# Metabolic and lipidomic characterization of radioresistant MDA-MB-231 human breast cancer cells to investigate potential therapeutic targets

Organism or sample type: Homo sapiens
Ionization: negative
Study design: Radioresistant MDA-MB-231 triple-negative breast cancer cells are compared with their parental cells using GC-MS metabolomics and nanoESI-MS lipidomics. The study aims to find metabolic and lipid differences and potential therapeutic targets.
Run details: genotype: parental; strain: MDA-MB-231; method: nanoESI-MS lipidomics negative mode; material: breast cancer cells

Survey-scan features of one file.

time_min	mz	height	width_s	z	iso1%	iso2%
1.91	626.1	2.6e3	5	-	-	-
1.91	835.8	5.5e3	3	-	-	-
1.91	569.4	3.2e3	5	-	-	-
1.91	862.7	3.1e3	10	-	-	-
1.91	819.4	3.0e3	4	-	-	-
1.91	783.1	2.6e3	2	-	-	-
1.91	846.5	2.5e3	5	1	83	-
1.91	864.6	3.7e3	7	-	-	-
1.91	758.6	3.6e3	1	-	-	-
1.91	838.5	2.6e3	10	1	51	-
1.92	624.3	2.5e3	1	-	-	-
1.92	616.0	6.2e3	5	-	-	-
1.92	533.9	3.8e3	6	-	-	-
1.92	636.0	2.5e3	3	-	-	-
1.92	833.9	2.5e3	1	-	-	-
1.92	560.2	4.5e3	1	-	-	-
1.92	568.6	3.4e3	1	-	-	-
1.92	1062.4	2.7e3	4	-	-	-
1.92	1039.3	2.4e3	5	-	-	-
1.92	623.2	2.8e3	5	-	-	-
1.92	748.6	5.0e3	4	-	-	-
1.92	865.6	2.8e3	9	-	-	-
1.92	548.9	2.6e3	3	-	-	-
1.92	634.5	2.5e3	5	-	-	-
1.93	790.5	4.5e3	5	-	-	-
1.93	818.1	3.6e3	4	-	-	-
1.93	615.2	3.5e3	10	-	-	-
1.93	834.6	3.3e3	2	-	-	-
1.93	832.4	3.3e3	6	-	-	-
1.93	775.7	3.2e3	6	-	-	-
1.93	758.8	3.2e3	1	-	-	-
1.93	1039.9	3.2e3	10	-	-	-
1.93	1089.5	2.5e3	3	-	-	-
1.93	606.9	5.0e3	2	-	-	-
1.93	835.3	4.0e3	1	-	-	-
1.93	837.5	2.8e3	4	-	-	-
1.93	889.8	2.4e3	2	-	-	-
1.93	911.6	2.4e3	3	-	-	-
1.93	863.7	5.4e3	2	-	-	-
1.93	618.1	3.1e3	9	-	-	-
1.93	593.3	3.0e3	3	-	-	-
1.93	506.9	2.8e3	3	-	-	-
1.93	578.8	2.4e3	2	-	-	-
1.93	819.5	5.1e3	2	-	-	-
1.93	595.6	4.7e3	6	-	-	-
1.93	624.1	2.9e3	7	-	-	-
1.93	810.5	3.6e3	3	-	-	-
1.93	576.1	3.3e3	3	-	-	-
1.93	1014.5	2.8e3	7	-	-	-
1.94	560.1	4.8e3	9	-	-	-
1.94	747.3	4.0e3	1	-	-	-
1.94	512.2	2.9e3	3	-	-	-
1.94	1014.6	2.7e3	5	-	-	-
1.94	626.4	2.4e3	1	-	-	-
1.94	509.3	6.1e3	2	-	-	-
1.94	784.9	3.9e3	3	-	-	-
1.94	830.5	2.8e3	3	-	-	-
1.94	1028.6	2.4e3	2	-	-	-
1.94	538.1	5.3e3	3	-	-	-
1.94	863.1	2.4e3	4	-	-	-
1.94	812.5	2.6e3	5	-	-	-
1.95	634.1	2.8e3	7	-	-	-
1.95	560.2	5.0e3	2	-	-	-
1.95	806.9	4.0e3	2	-	-	-
1.95	790.1	3.3e3	2	-	-	-
1.95	844.5	2.9e3	3	-	-	-
1.95	721.5	2.7e3	4	-	-	-
1.95	568.7	2.6e3	2	-	-	-
1.95	569.1	2.5e3	8	-	-	-
1.95	579.5	2.4e3	1	-	-	-
1.95	789.6	5.0e3	4	1	54	-
1.95	819.6	3.1e3	1	1	80	-
1.95	883.6	3.0e3	7	-	-	-
1.95	777.6	2.9e3	9	-	-	-
1.95	593.8	6.0e3	2	-	-	-
1.95	592.2	4.5e3	6	-	-	-
1.95	757.7	3.9e3	2	-	-	-
1.96	808.4	5.1e3	6	-	-	-
1.96	862.6	2.9e3	3	-	-	-
1.96	633.3	2.4e3	2	-	-	-
1.96	540.2	3.7e3	5	-	-	-
1.96	748.6	5.2e3	3	1	31	-
1.96	568.3	5.1e3	2	-	-	-
1.96	540.2	3.3e3	2	-	-	-
1.96	1036.8	2.7e3	4	-	-	-
1.96	789.1	5.0e3	3	-	-	-
1.97	833.5	4.3e3	2	-	-	-
1.97	1067.4	3.1e3	13	-	-	-
1.97	614.3	2.8e3	3	-	-	-
1.97	590.6	2.7e3	5	-	-	-
1.98	611.4	5.5e3	5	-	-	-
1.98	1043.2	2.4e3	8	-	-	-
1.98	805.3	2.3e3	1	-	-	-
1.98	588.3	4.6e3	1	-	-	-
1.98	511.1	6.0e3	3	-	-	-
1.98	596.4	5.7e3	1	-	-	-
1.98	761.6	4.6e3	1	-	-	-
1.98	835.9	4.5e3	2	-	-	-
1.98	598.5	2.8e3	2	-	-	-
1.98	777.5	2.4e3	2	-	-	-
